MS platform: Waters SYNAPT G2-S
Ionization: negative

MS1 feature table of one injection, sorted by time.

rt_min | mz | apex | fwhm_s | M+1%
12.63 | 567.479 | 4.9e2 | 13 | -
12.63 | 826.565 | 4.0e2 | 7 | -
12.63 | 738.536 | 3.2e2 | 17 | -
12.63 | 874.451 | 2.7e2 | 7 | -
12.63 | 601.519 | 2.5e2 | 23 | -
12.63 | 745.511 | 2.5e2 | 13 | -
12.63 | 324.255 | 2.5e2 | 10 | -
12.63 | 712.489 | 2.4e2 | 17 | -
12.66 | 816.654 | 7.4e2 | 32 | -
12.66 | 520.378 | 4.4e2 | 9 | -
12.66 | 666.404 | 4.0e2 | 13 | -
12.66 | 688.492 | 3.3e2 | 6 | -
12.66 | 816.502 | 2.6e2 | 11 | -
12.66 | 860.540 | 2.4e2 | 12 | -
12.66 | 851.559 | 2.3e2 | 32 | -
12.66 | 846.478 | 2.1e2 | 21 | -
12.66 | 547.394 | 1.9e2 | 13 | -
12.67 | 832.520 | 4.6e2 | 9 | 77
12.67 | 723.485 | 4.6e2 | 17 | -
12.67 | 857.503 | 3.6e2 | 6 | -
12.67 | 608.519 | 3.3e2 | 10 | -
12.67 | 795.519 | 3.0e2 | 8 | -
12.67 | 848.525 | 2.9e2 | 17 | -
12.67 | 733.498 | 2.6e2 | 16 | -
12.67 | 339.184 | 2.3e2 | 16 | -
12.67 | 716.555 | 2.0e2 | 5 | -
12.69 | 862.652 | 3.9e2 | 17 | 83
12.69 | 718.540 | 2.7e2 | 10 | -
12.69 | 778.507 | 2.5e2 | 6 | -
12.69 | 850.549 | 2.4e2 | 8 | -
12.71 | 842.474 | 4.1e2 | 8 | -
12.71 | 765.532 | 3.9e2 | 7 | -
12.71 | 737.533 | 3.3e2 | 10 | -
12.71 | 744.502 | 3.3e2 | 14 | -
12.71 | 852.628 | 2.9e2 | 14 | -
12.71 | 849.447 | 2.5e2 | 26 | -
12.71 | 769.488 | 2.1e2 | 11 | -
12.73 | 753.565 | 5.9e2 | 11 | -
12.73 | 762.541 | 4.5e2 | 13 | -
12.73 | 582.475 | 3.8e2 | 9 | -
12.73 | 821.521 | 3.6e2 | 10 | -
12.73 | 694.475 | 3.2e2 | 15 | -
12.73 | 832.535 | 2.8e2 | 17 | -
12.73 | 916.579 | 2.6e2 | 25 | -
12.73 | 818.512 | 2.5e2 | 9 | -
12.73 | 626.572 | 2.4e2 | 14 | -
12.73 | 804.515 | 2.1e2 | 25 | -
12.74 | 837.534 | 3.2e2 | 10 | -
12.74 | 267.146 | 3.0e2 | 20 | -
12.74 | 795.530 | 2.2e2 | 7 | -
12.74 | 842.499 | 2.1e2 | 9 | -
12.74 | 801.593 | 2.0e2 | 15 | -
12.76 | 862.661 | 4.5e2 | 31 | -
12.76 | 263.131 | 3.3e2 | 20 | -
12.76 | 856.598 | 3.0e2 | 18 | -
12.76 | 814.517 | 2.5e2 | 15 | -
12.78 | 867.521 | 3.2e2 | 14 | -
12.78 | 716.594 | 2.5e2 | 10 | -
12.78 | 872.532 | 2.5e2 | 23 | -
12.78 | 473.283 | 2.2e2 | 15 | -
12.79 | 771.512 | 4.6e2 | 11 | -
12.79 | 870.491 | 2.8e2 | 11 | -
12.79 | 775.595 | 2.4e2 | 31 | -
12.79 | 814.534 | 2.2e2 | 13 | -
12.81 | 585.324 | 5.1e2 | 10 | 58
12.81 | 816.541 | 3.3e2 | 11 | -
12.81 | 853.489 | 2.5e2 | 20 | 79
12.84 | 764.524 | 1.0e3 | 8 | -
12.84 | 611.543 | 9.9e2 | 14 | -
12.84 | 585.329 | 5.1e2 | 11 | 58
12.84 | 814.435 | 4.9e2 | 10 | -
12.84 | 828.474 | 3.8e2 | 6 | -
12.84 | 724.495 | 3.7e2 | 30 | 74
12.84 | 353.199 | 3.2e2 | 15 | -
12.84 | 684.602 | 2.5e2 | 8 | -
12.84 | 662.472 | 2.5e2 | 8 | -
12.84 | 530.316 | 2.4e2 | 7 | -
12.84 | 831.671 | 2.1e2 | 7 | -
12.86 | 786.509 | 6.7e2 | 23 | -
12.86 | 672.493 | 4.5e2 | 7 | -
12.86 | 831.520 | 4.3e2 | 11 | -
12.86 | 745.509 | 3.0e2 | 10 | -
12.86 | 854.506 | 3.0e2 | 15 | -
12.86 | 770.497 | 2.9e2 | 13 | -
12.86 | 890.688 | 2.5e2 | 10 | -
12.86 | 848.437 | 2.1e2 | 8 | -
12.87 | 753.557 | 7.1e2 | 50 | -
12.87 | 876.482 | 4.4e2 | 21 | -
12.87 | 844.682 | 4.3e2 | 41 | 64
12.87 | 699.498 | 4.0e2 | 29 | -
12.87 | 565.539 | 3.8e2 | 12 | -
12.87 | 894.494 | 3.4e2 | 21 | -
12.87 | 807.605 | 3.4e2 | 27 | -
12.87 | 850.550 | 2.9e2 | 6 | -
12.87 | 780.555 | 2.7e2 | 7 | -
12.87 | 799.537 | 2.4e2 | 7 | -
12.89 | 600.511 | 1.1e3 | 15 | 57
12.89 | 736.534 | 4.9e2 | 16 | -
12.89 | 892.471 | 4.2e2 | 16 | -
12.89 | 758.594 | 4.2e2 | 6 | -
12.89 | 830.518 | 3.5e2 | 9 | -
12.89 | 665.463 | 3.5e2 | 5 | -
12.89 | 627.530 | 3.4e2 | 21 | -
12.89 | 694.639 | 2.3e2 | 15 | -
12.89 | 879.648 | 2.3e2 | 20 | -
12.89 | 556.339 | 1.9e2 | 6 | -
12.91 | 778.552 | 6.8e2 | 14 | -
12.91 | 880.511 | 5.4e2 | 17 | -
12.91 | 694.480 | 5.0e2 | 23 | -
12.91 | 795.516 | 3.7e2 | 14 | -
12.91 | 530.320 | 3.5e2 | 12 | -
12.91 | 852.461 | 3.3e2 | 7 | -
12.91 | 825.455 | 3.0e2 | 26 | -
12.91 | 818.511 | 2.8e2 | 12 | -
12.91 | 702.520 | 2.6e2 | 10 | -
12.91 | 818.558 | 2.6e2 | 11 | -
12.91 | 882.516 | 2.1e2 | 13 | -
12.93 | 564.533 | 8.1e2 | 14 | -
12.93 | 770.555 | 4.9e2 | 15 | -
12.93 | 422.231 | 4.7e2 | 19 | -
12.93 | 664.458 | 4.2e2 | 16 | -
12.93 | 905.516 | 4.2e2 | 7 | -
12.93 | 838.542 | 2.4e2 | 10 | -
12.94 | 662.441 | 1.2e3 | 58 | -
12.94 | 564.537 | 6.1e2 | 9 | -
12.94 | 704.560 | 3.5e2 | 25 | 57
12.94 | 787.515 | 3.3e2 | 17 | -
12.94 | 829.582 | 3.1e2 | 12 | -
12.94 | 552.307 | 2.4e2 | 18 | -
12.96 | 781.597 | 6.3e2 | 11 | 56
12.96 | 729.564 | 6.0e2 | 17 | -
12.96 | 213.016 | 5.3e2 | 28 | -
12.96 | 794.508 | 4.6e2 | 23 | -
12.96 | 845.470 | 4.0e2 | 6 | -
12.96 | 787.503 | 3.3e2 | 36 | -
12.96 | 715.578 | 3.0e2 | 21 | -
12.98 | 793.561 | 6.0e2 | 7 | -
12.98 | 568.495 | 4.1e2 | 8 | -
12.98 | 820.511 | 3.6e2 | 26 | -
12.98 | 752.520 | 3.5e2 | 13 | -
12.98 | 848.540 | 3.1e2 | 16 | -
12.98 | 808.545 | 3.0e2 | 13 | -
12.98 | 160.935 | 2.8e2 | 26 | -
12.98 | 688.491 | 2.8e2 | 10 | -
12.98 | 833.610 | 2.8e2 | 31 | -
12.98 | 869.529 | 2.6e2 | 30 | -
12.99 | 754.572 | 7.3e2 | 41 | -
12.99 | 781.590 | 6.5e2 | 56 | -
12.99 | 720.493 | 5.1e2 | 14 | -
12.99 | 598.186 | 4.6e2 | 23 | -
12.99 | 663.445 | 3.1e2 | 35 | -
12.99 | 558.465 | 3.0e2 | 10 | -
12.99 | 796.519 | 2.8e2 | 29 | -
13.02 | 588.475 | 1.2e3 | 8 | 33
13.02 | 753.434 | 9.7e2 | 10 | 69
13.02 | 598.504 | 6.0e2 | 7 | -
13.02 | 615.494 | 4.7e2 | 8 | -
13.02 | 648.463 | 4.7e2 | 13 | -
13.02 | 744.496 | 3.9e2 | 28 | -
13.02 | 712.525 | 3.8e2 | 21 | -
13.02 | 780.517 | 3.4e2 | 8 | -
13.02 | 788.518 | 3.3e2 | 21 | -
13.02 | 802.459 | 3.0e2 | 13 | -
13.02 | 845.675 | 2.9e2 | 9 | -
13.02 | 807.594 | 2.8e2 | 17 | -
13.02 | 778.537 | 2.5e2 | 9 | -
13.02 | 817.598 | 2.2e2 | 21 | -
13.02 | 100.926 | 2.0e2 | 28 | -
13.04 | 427.379 | 5.9e2 | 11 | -
13.04 | 552.461 | 5.5e2 | 10 | -
13.04 | 337.347 | 5.1e2 | 5 | -
13.04 | 365.341 | 4.5e2 | 5 | -
13.04 | 652.425 | 3.7e2 | 8 | -
13.04 | 484.276 | 3.5e2 | 8 | -
13.04 | 715.495 | 3.4e2 | 16 | -
13.04 | 732.581 | 3.2e2 | 23 | -
13.04 | 653.423 | 3.2e2 | 8 | -
13.04 | 626.206 | 3.1e2 | 20 | -
13.04 | 789.519 | 3.1e2 | 20 | -
13.04 | 165.979 | 2.8e2 | 65 | -
13.04 | 704.551 | 2.6e2 | 11 | -
13.04 | 423.227 | 2.6e2 | 9 | -
13.04 | 843.514 | 2.5e2 | 26 | -
13.04 | 878.545 | 2.0e2 | 11 | -
13.06 | 812.537 | 6.8e2 | 16 | -
13.06 | 672.495 | 4.9e2 | 22 | -
13.06 | 341.003 | 4.6e2 | 56 | -
13.06 | 762.538 | 4.5e2 | 12 | -
13.06 | 762.512 | 4.3e2 | 22 | -
13.06 | 718.528 | 4.0e2 | 15 | -
13.06 | 101.934 | 3.8e2 | 25 | -
13.06 | 832.503 | 3.6e2 | 9 | -
13.06 | 734.511 | 3.5e2 | 31 | -
13.06 | 728.521 | 3.3e2 | 29 | -
13.06 | 305.247 | 3.1e2 | 19 | -
13.06 | 849.531 | 2.4e2 | 8 | -
13.06 | 632.316 | 2.1e2 | 9 | -
13.06 | 674.501 | 2.1e2 | 11 | -
13.07 | 736.525 | 7.6e2 | 33 | 58
13.07 | 771.575 | 7.6e2 | 8 | 61
